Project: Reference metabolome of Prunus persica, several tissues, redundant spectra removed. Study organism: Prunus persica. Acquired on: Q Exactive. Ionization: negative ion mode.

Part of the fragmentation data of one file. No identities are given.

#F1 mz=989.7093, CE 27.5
471.3487:1.00
472.3517:0.05

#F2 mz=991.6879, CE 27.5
454.3068:0.03
487.3439:1.00
488.3492:0.06
501.3219:0.05
502.3280:0.06
503.3389:0.95
504.3409:0.02

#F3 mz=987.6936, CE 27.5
92.1083:0.02
391.3022:0.07
405.3187:0.02
407.3333:0.09
451.3209:0.11
453.3385:0.60
471.3492:1.00

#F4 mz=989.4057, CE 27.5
134.9941:0.07
136.9732:0.02
161.0642:0.09
203.0568:0.03
215.0574:0.02
217.0725:1.00
285.1350:0.52
301.1664:0.48
526.1496:0.07
613.1942:0.02
897.4791:0.02
989.4047:0.42

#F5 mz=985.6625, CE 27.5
471.3486:1.00
472.3519:0.03

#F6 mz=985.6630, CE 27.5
277.2177:0.02
471.3487:1.00

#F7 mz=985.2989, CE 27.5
121.0295:1.00
417.1197:0.19

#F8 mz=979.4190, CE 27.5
117.0346:0.03
119.0503:0.04
121.0296:1.00
135.0300:0.04
145.0297:0.09
163.0401:0.04
223.0768:0.04
417.1200:0.24

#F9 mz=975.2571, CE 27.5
93.0346:0.03
107.0136:0.02
117.0347:0.04
119.0502:0.04
121.0297:0.02
133.0661:0.17
145.0297:0.17
148.0531:0.04
151.0039:0.05
163.0405:0.04
163.0766:0.03
211.0398:0.03
227.0354:0.36
229.0508:0.08
255.0303:0.68
256.0377:0.08
257.0462:0.06
284.0331:1.00
285.0408:0.67
447.0954:0.03
593.1315:0.99
594.1340:0.02

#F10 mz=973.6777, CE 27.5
473.3279:0.02
485.3283:1.00
486.3317:0.08
487.3436:0.71

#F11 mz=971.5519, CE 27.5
277.2180:1.00
289.8862:0.25
331.2076:0.25
929.6138:0.26
971.5465:0.39

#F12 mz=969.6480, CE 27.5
117.0349:0.20
119.0503:0.09
121.0297:0.04
145.0297:0.98
617.3861:1.00
